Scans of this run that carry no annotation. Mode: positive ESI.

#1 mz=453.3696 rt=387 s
#m/z	intensità
437.3379	100
453.3691	64
199.0721	11

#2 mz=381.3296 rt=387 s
#m/z	intensità
381.3296	100
145.0427	18
129.0478	14
363.3190	7
365.2983	4
347.2875	3
131.0271	2
147.0219	1
113.0164	1
95.0157	1

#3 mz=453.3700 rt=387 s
#m/z	intensità
437.3379	100
453.3691	83
199.0718	12

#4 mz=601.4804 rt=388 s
#m/z	intensità
601.4810	100
321.2396	31
229.0009	10
89.0594	3
478.3842	3
214.9871	3
213.0057	3
247.0124	2
179.7928	2
276.2031	2
278.3048	2
133.0871	2
82.8909	2

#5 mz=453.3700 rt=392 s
#m/z	intensità
437.3379	100
453.3689	70
199.0717	10

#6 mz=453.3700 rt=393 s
#m/z	intensità
437.3377	100
453.3689	90
199.0715	13

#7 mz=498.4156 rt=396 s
#m/z	intensità
171.0140	100
155.0190	20
239.1129	20
475.4000	18
153.0033	11
391.3065	8
89.0596	5
223.1178	4
194.0303	4

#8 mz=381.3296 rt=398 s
#m/z	intensità
381.3298	100
145.0428	18
129.0478	14
363.3194	8
365.2984	4
347.2879	3
131.0271	3
147.0220	2
113.0166	1
95.0159	1
345.2729	1

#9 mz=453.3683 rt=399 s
#m/z	intensità
437.3379	100
453.3688	71
199.0716	12
89.0598	5

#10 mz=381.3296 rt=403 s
#m/z	intensità
381.3297	100
145.0428	18
129.0478	14
363.3191	8
365.2984	4
347.2879	3
131.0271	2
113.0166	2
147.0220	2
95.0158	1

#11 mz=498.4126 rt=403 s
#m/z	intensità
171.0140	100
475.4005	22
155.0192	20
239.1131	16
391.3069	11
153.0034	10
223.1179	6
89.0597	5
221.1030	4

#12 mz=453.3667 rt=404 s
#m/z	intensità
437.3379	100
453.3703	71
199.0719	13

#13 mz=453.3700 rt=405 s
#m/z	intensità
437.3379	100
453.3709	48
199.0719	14

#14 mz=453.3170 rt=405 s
#m/z	intensità
437.3379	100
453.3168	62
199.0719	11

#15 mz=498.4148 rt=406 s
#m/z	intensità
171.0140	100
155.0190	20
239.1130	18
475.3994	18
153.0034	12
391.3061	7
89.0597	6

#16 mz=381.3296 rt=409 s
#m/z	intensità
381.3297	100
145.0428	17
129.0478	14
363.3191	7
365.2983	3
131.0272	3
347.2881	3
113.0165	2
147.0219	1
95.0160	1

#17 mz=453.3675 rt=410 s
#m/z	intensità
437.3378	100
453.3688	75
199.0716	13

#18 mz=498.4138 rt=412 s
#m/z	intensità
171.0140	100
155.0191	25
475.3987	17
239.1131	16
153.0035	11
391.3080	8
89.0597	7

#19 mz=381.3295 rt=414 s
#m/z	intensità
381.3298	100
145.0428	14
129.0479	11
363.3197	6
365.2984	4
347.2883	2
131.0273	2
113.0165	1
147.0224	1
95.0158	1

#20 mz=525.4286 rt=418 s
#m/z	intensità
507.4163	100
525.4318	81
509.3961	16
171.0140	11
271.1284	11
439.3179	10

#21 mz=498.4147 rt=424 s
#m/z	intensità
171.0140	100
155.0191	20
239.1128	18
475.4001	17
153.0034	11
391.3052	8

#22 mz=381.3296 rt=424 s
#m/z	intensità
381.3296	100
145.0427	21
129.0478	16
363.3188	8
365.2980	5
340.3582	4
347.2890	3
131.0273	3
147.0223	2
113.0165	2

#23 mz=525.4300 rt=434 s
#m/z	intensità
525.4271	100
507.4160	87
509.3946	14
439.3167	12
171.0141	10
271.1295	8

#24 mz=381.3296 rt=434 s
#m/z	intensità
381.3297	100
145.0429	17
129.0479	14
363.3193	7
365.2983	3
347.2870	3
131.0272	3
113.0164	2
147.0220	1

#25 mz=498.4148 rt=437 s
#m/z	intensità
171.0139	100
155.0189	17
239.1127	16
475.3991	16
153.0033	11
391.3048	7
223.1185	5

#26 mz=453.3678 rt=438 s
#m/z	intensità
437.3378	100
453.3686	67
199.0715	11

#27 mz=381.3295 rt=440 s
#m/z	intensità
381.3298	100
145.0428	15
129.0478	10
363.3193	6
365.2981	3
131.0272	2
347.2888	2
113.0166	1
147.0220	1
95.0159	1

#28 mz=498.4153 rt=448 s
#m/z	intensità
171.0140	100
475.3994	21
155.0191	19
239.1130	13
153.0035	11
391.3056	9
194.0300	4

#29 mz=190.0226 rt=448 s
#m/z	intensità
121.9662	100
167.0067	55
148.9960	23
144.9822	16
125.9800	14
123.9642	13
167.0237	13
103.9554	10
190.0227	5
107.9670	5

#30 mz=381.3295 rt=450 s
#m/z	intensità
381.3297	100
145.0428	18
129.0478	12
363.3192	8
365.2980	3
347.2887	3
131.0271	2
113.0164	1
147.0219	1
95.0161	1

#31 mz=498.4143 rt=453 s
#m/z	intensità
171.0140	100
239.1130	28
475.4004	26
155.0191	18
391.3047	14
153.0033	11
457.2662	6
223.1193	4
194.0303	4

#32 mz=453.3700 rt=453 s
#m/z	intensità
437.3377	100
453.3691	75
199.0718	14

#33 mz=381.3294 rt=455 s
#m/z	intensità
381.3297	100
145.0427	20
129.0478	15
363.3192	8
365.2980	4
347.2881	3
131.0272	3
113.0166	2
147.0219	2
95.0159	1

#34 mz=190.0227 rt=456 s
#m/z	intensità
121.9662	100
167.0067	49
148.9961	21
144.9822	19
125.9800	13
123.9644	11
167.0237	11
103.9556	10
190.0225	4

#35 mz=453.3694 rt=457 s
#m/z	intensità
437.3379	100
453.3693	72
199.0718	12

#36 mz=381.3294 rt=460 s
#m/z	intensità
381.3297	100
145.0427	18
129.0478	13
363.3191	7
365.2979	3
347.2872	2
131.0272	2
113.0165	2
147.0223	2
95.0160	1

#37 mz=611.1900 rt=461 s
#m/z	intensità
356.0708	100
91.0574	84
355.0701	63
299.0606	40
300.0617	40
239.0954	39
285.0086	39
286.0098	32
167.0557	32
240.0958	29
374.0817	16
419.9953	14
418.9959	13
268.9778	10
373.0799	10
303.0208	10
221.0855	10
149.0445	6
92.0567	5
416.0385	5
345.9798	5
222.0845	4
269.9799	4
168.0560	4

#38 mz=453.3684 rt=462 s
#m/z	intensità
437.3378	100
453.3694	79
199.0719	12

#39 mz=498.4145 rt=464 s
#m/z	intensità
171.0140	100
155.0189	19
475.3994	12
153.0033	12
239.1131	11
391.3052	5

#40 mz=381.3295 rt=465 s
#m/z	intensità
381.3298	100
145.0428	18
129.0478	14
363.3190	7
365.2985	4
347.2879	3
131.0272	3
147.0223	2
113.0165	1
345.2727	1
95.0158	1

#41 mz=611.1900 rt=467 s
#m/z	intensità
356.0708	100
91.0574	93
355.0700	76
285.0088	52
239.0944	47
286.0098	41
299.0606	39
300.0613	36
167.0553	29
240.0954	24
419.9961	16
374.0810	13
268.9790	13
418.9969	11
344.9770	11
168.0558	11
303.0222	9
269.9774	9
221.0856	8
149.0444	5
304.0203	4
416.0386	4
373.0840	4

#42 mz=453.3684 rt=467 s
#m/z	intensità
437.3378	100
453.3690	71
199.0717	12

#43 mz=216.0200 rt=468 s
#m/z	intensità
193.0034	100
216.0195	13
148.9772	10
162.9928	10
160.9772	6

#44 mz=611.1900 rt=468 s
#m/z	intensità
356.0715	100
91.0574	84
355.0703	74
285.0094	49
239.0950	45
299.0606	45
286.0103	36
240.0963	29
300.0615	28
167.0557	23
268.9786	17
373.0805	12
419.9954	12
221.0843	12
345.9758	6
418.9969	6
304.0205	5
344.9786	5
303.0208	5
269.9787	5
416.0368	5
324.9225	5
92.0614	5
168.0557	4
374.0818	4
149.0448	4
222.0845	4

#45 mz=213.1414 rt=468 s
#m/z	intensità
213.1417	100
162.9927	72
145.0428	35
195.1312	21
129.0478	20
127.9531	16
148.9773	15
171.9430	10
148.9273	9
197.1105	9
179.1000	8
131.0271	5
186.0086	4

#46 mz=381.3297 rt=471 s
#m/z	intensità
381.3297	100
145.0428	20
129.0478	14
363.3192	8
365.2982	4
347.2879	3
131.0272	3
113.0164	2
147.0219	1
95.0159	1
345.2722	1

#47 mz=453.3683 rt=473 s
#m/z	intensità
437.3378	100
453.3690	66
199.0716	12

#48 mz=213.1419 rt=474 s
#m/z	intensità
213.1418	100
162.9928	85
145.0428	32
148.9773	21
129.0480	21
195.1312	19
127.9531	12
148.9272	9
197.1108	9
179.1002	7
171.9427	6
131.0274	6
186.0088	5

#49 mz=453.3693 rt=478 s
#m/z	intensità
437.3381	100
453.3695	68
199.0720	13

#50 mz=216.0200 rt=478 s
#m/z	intensità
193.0034	100
216.0196	13
162.9928	11
148.9772	11
160.9772	6

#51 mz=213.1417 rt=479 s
#m/z	intensità
213.1418	100
162.9928	74
145.0428	31
195.1312	21
129.0479	19
148.9771	19
127.9532	11
197.1102	10
148.9272	7
179.0997	6
131.0272	6
171.9433	5
186.0088	4
147.0221	3

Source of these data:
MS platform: Q Exactive
Method: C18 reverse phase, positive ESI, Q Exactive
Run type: blank
Dataset: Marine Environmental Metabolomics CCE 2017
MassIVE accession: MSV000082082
